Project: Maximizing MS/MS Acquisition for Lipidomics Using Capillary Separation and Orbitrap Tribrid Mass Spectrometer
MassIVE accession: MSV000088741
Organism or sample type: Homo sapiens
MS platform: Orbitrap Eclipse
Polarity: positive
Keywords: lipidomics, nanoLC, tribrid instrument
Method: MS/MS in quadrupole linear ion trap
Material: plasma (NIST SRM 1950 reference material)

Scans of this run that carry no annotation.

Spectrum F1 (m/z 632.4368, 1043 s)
469.363 100
213.089 78
441.399 38
597.442 15
313.356 13
156.948 13
185.028 11
184.083 11
111.086 10
359.071 10

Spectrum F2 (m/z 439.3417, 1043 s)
439.338 100
95.076 24
379.282 21
421.388 6
109.034 6
70.990 5
383.266 5
81.074 5
56.970 5
141.126 4

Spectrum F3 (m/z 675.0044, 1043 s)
551.012 100
382.900 51
508.867 51
466.922 28
424.831 28
523.772 24
397.763 21
354.757 19
524.129 18
439.684 15

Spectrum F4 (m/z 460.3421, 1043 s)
101.052 100
323.381 48
369.219 23
313.185 17
425.379 16
239.032 13
149.062 12
119.093 12
221.118 11
240.009 11

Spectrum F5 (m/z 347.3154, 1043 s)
88.966 100
57.024 47
329.210 42
151.183 32
133.070 28
81.060 27
291.164 22
95.041 21
85.077 21
69.025 20

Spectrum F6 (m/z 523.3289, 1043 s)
184.095 100
463.319 80
104.045 75
185.091 28
505.316 22
105.142 19
365.278 19
403.317 10
381.321 8
487.518 3

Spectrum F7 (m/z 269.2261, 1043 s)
99.005 100
54.992 30
56.961 10
69.000 10
95.118 8
81.115 8
213.158 7
97.105 7
70.973 5
83.084 5

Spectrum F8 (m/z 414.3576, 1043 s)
308.383 100
102.112 14
150.021 11
396.226 7
165.134 7
271.197 7
57.005 6
282.295 5
95.061 5
70.977 5

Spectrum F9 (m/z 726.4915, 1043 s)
184.061 100
185.079 16
693.526 11
579.423 4
222.034 3
341.153 3
354.205 2
86.105 2
566.418 2
678.494 2

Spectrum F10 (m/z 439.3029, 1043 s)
95.114 100
379.253 96
71.019 33
109.098 30
421.270 22
57.021 21
97.047 20
69.013 18
123.038 16
85.036 15

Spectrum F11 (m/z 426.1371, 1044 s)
229.041 100
271.033 72
370.320 24
349.111 21
314.173 16
85.023 15
57.002 15
95.118 15
184.032 13
66.986 11

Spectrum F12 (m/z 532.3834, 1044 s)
159.104 100
396.391 65
160.038 38
239.100 18
395.360 17
221.063 15
225.035 12
298.964 10
515.408 9
382.350 7

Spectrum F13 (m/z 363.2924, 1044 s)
139.042 100
149.023 65
251.081 48
56.956 40
123.143 21
202.183 15
307.190 14
71.037 13
81.057 13
102.070 12

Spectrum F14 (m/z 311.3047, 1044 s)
239.041 100
221.052 74
225.019 34
56.960 18
72.986 18
91.040 17
69.014 13
293.175 12
97.091 11
70.994 11

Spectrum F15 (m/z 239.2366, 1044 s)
221.099 100
56.953 66
91.044 65
95.121 49
72.985 40
71.030 33
81.115 33
109.131 24
67.016 21
69.065 21

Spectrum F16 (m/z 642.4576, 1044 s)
340.281 100
642.462 55
89.074 35
133.139 27
283.167 12
123.083 11
85.001 6
300.282 5
625.543 5
366.395 4

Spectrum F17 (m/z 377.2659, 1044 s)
321.244 100
335.179 94
56.985 11
95.104 11
149.038 10
123.122 9
109.043 9
265.214 8
359.348 7
81.019 7

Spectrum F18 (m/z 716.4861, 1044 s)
184.065 100
185.053 16
699.543 5
86.119 5
595.542 3
340.342 3
123.092 2
246.111 2
485.318 2
221.240 2

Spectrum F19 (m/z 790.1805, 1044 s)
212.137 100
95.047 49
151.074 22
308.229 21
184.039 14
109.148 12
169.054 12
80.963 10
68.887 10
97.103 9

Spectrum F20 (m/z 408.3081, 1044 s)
81.049 100
251.216 88
250.144 54
94.057 30
267.126 23
221.163 19
266.138 18
222.165 18
353.191 16
178.130 15

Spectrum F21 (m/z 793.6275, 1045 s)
250.218 100
221.195 84
266.183 39
81.053 32
406.312 20
362.261 15
206.145 13
94.030 8
164.066 8
220.147 8

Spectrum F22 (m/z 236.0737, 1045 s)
219.023 100
140.946 54
95.029 44
180.130 40
57.012 32
104.067 21
57.967 15
55.947 13
179.161 12
218.154 8

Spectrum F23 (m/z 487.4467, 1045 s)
102.142 100
346.317 16
131.029 7
339.238 6
85.063 5
341.289 5
146.947 4
75.038 3
56.929 3
469.315 3

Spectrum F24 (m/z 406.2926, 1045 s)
266.166 100
248.166 47
360.370 25
266.861 1

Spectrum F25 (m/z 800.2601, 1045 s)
278.259 100
322.195 29
304.190 28
356.785 17
119.028 15
278.783 8
384.910 8
135.012 7
70.945 7
123.022 6

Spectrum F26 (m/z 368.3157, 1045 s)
81.066 100
175.160 90
350.329 83
95.081 75
109.106 63
123.157 57
193.155 56
83.075 44
66.975 43
228.151 43

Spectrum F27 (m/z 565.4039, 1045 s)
565.396 100
133.067 25
283.160 19
137.072 18
184.042 15
427.455 13
135.157 11
159.109 11
197.129 11
145.090 10

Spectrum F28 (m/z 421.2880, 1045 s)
154.959 100
365.283 54
171.100 30
190.978 25
95.119 25
56.983 23
109.145 23
81.058 22
163.035 21
70.988 21

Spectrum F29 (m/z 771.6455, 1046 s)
81.013 100
95.021 92
184.158 86
107.117 70
340.357 58
130.984 48
173.040 47
109.023 43
210.195 42
149.050 42

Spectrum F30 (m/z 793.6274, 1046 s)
250.096 100
221.264 74
251.135 61
184.081 53
222.079 33
80.926 30
267.029 22
252.166 21
266.164 19
409.338 13
